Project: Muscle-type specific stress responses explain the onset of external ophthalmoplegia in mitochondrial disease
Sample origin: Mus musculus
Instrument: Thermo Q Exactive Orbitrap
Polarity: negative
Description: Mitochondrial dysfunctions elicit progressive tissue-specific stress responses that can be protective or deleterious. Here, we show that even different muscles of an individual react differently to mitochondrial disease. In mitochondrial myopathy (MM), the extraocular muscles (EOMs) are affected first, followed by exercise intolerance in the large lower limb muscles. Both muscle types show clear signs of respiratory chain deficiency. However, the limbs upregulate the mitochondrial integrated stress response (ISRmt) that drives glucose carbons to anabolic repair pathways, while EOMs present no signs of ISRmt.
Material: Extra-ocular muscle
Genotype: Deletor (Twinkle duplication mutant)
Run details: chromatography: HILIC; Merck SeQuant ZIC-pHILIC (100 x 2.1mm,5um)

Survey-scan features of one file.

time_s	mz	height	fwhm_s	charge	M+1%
681	558.065	3.5e6	12	1	15
681	304.044	8.6e5	8	-	-
681	91.649	2.2e5	20	-	-
683	94.981	1.6e6	194	-	-
683	273.038	6.9e5	12	-	-
683	278.528	5.5e5	13	-	-
683	214.012	4.9e5	9	-	-
683	273.001	4.8e5	19	-	-
684	343.020	3.1e6	9	-	-
684	78.959	2.4e6	10	-	-
684	104.036	1.9e6	13	-	-
684	244.939	1.5e6	10	-	-
684	158.952	4.4e5	16	-	-
685	222.923	6.5e5	13	-	-
685	274.104	3.8e5	12	-	-
685	82.979	3.8e5	10	-	-
686	334.971	7.8e5	9	-	-
686	310.994	5.9e5	8	-	-
686	401.026	4.2e5	8	-	-
686	80.994	3.5e5	10	-	-
688	117.020	3.8e6	5	-	-
688	61.005	1.7e6	9	-	-
688	487.100	7.6e5	14	-	-
688	128.932	2.8e5	18	-	-
688	286.895	2.7e5	8	-	-
690	229.012	3.7e6	15	1	8
690	74.025	2.3e6	13	-	-
690	302.534	6.7e5	14	-	-
690	291.012	4.8e5	19	-	-
691	323.029	2.2e6	12	-	-
691	606.075	1.8e6	13	1	26
691	405.011	5.6e5	8	-	-
691	297.244	2.8e5	10	-	-
692	269.248	2.5e5	12	-	-
693	210.029	1.5e6	12	-	-
693	61.018	3.4e5	122	-	-
693	313.044	3.1e5	8	-	-
694	60.988	1.9e6	6	-	-
694	60.942	5.5e5	34	-	-
694	61.056	4.5e5	76	-	-
695	174.088	3.8e6	12	1	8
695	250.973	1.3e6	14	-	-
695	143.071	2.2e5	9	-	-
695	129.092	2.1e5	6	-	-
696	73.030	2.5e6	12	-	-
696	341.005	7.9e5	12	-	-
698	96.970	3.7e6	14	-	-
698	129.019	1.8e6	16	-	-
698	131.083	1.5e6	13	-	-
698	99.009	6.4e5	8	-	-
698	166.029	6.1e5	12	-	-
698	85.030	4.2e5	30	-	-
698	258.038	4.1e5	7	-	-
699	338.989	1.8e6	9	-	-
699	317.028	5.0e5	7	-	-
699	115.040	4.4e5	96	-	-
701	60.997	2.1e6	19	-	-
701	361.018	5.7e5	13	-	-
701	379.028	5.4e5	12	-	-
701	166.054	4.6e5	51	-	-
702	221.067	2.8e5	5	-	-
704	239.115	5.5e5	12	-	-
705	429.022	6.0e5	13	-	-
705	243.027	2.6e5	11	-	-
706	239.034	5.0e5	13	-	-
708	341.109	1.3e6	21	-	-
708	267.073	8.1e5	9	-	-
708	399.010	4.9e5	9	-	-
708	517.037	4.3e5	11	-	-
708	689.159	2.3e5	12	-	-
708	129.092	2.2e5	7	-	-
709	695.090	3.0e6	9	1	26
709	143.108	5.4e5	48	-	-
709	135.031	4.8e5	11	-	-
709	177.041	4.2e5	20	-	-
709	98.967	3.2e5	71	-	-
709	297.244	2.2e5	15	-	-
711	369.022	6.4e5	21	-	-
711	577.059	6.2e5	6	-	-
713	84.009	1.3e6	127	-	-
713	145.014	8.5e5	11	-	-
713	459.031	3.9e5	8	-	-
713	62.013	2.5e5	26	-	-
714	488.059	4.7e5	11	-	-
715	426.022	3.0e5	15	-	-
715	148.965	2.4e5	15	-	-
716	140.012	5.2e6	6	-	-
716	103.004	4.2e6	9	-	-
716	133.014	2.6e6	15	-	-
716	60.988	2.2e6	7	-	-
716	156.013	3.9e5	48	-	-
716	59.985	2.3e5	19	-	-
719	322.045	5.3e5	11	-	-
720	333.060	7.1e5	13	-	-
722	60.998	1.9e6	8	-	-
722	115.004	1.6e6	5	-	-
723	124.007	2.3e5	14	-	-
727	60.990	2.2e6	7	-	-
727	166.054	3.6e5	49	-	-
728	115.077	4.2e5	144	-	-
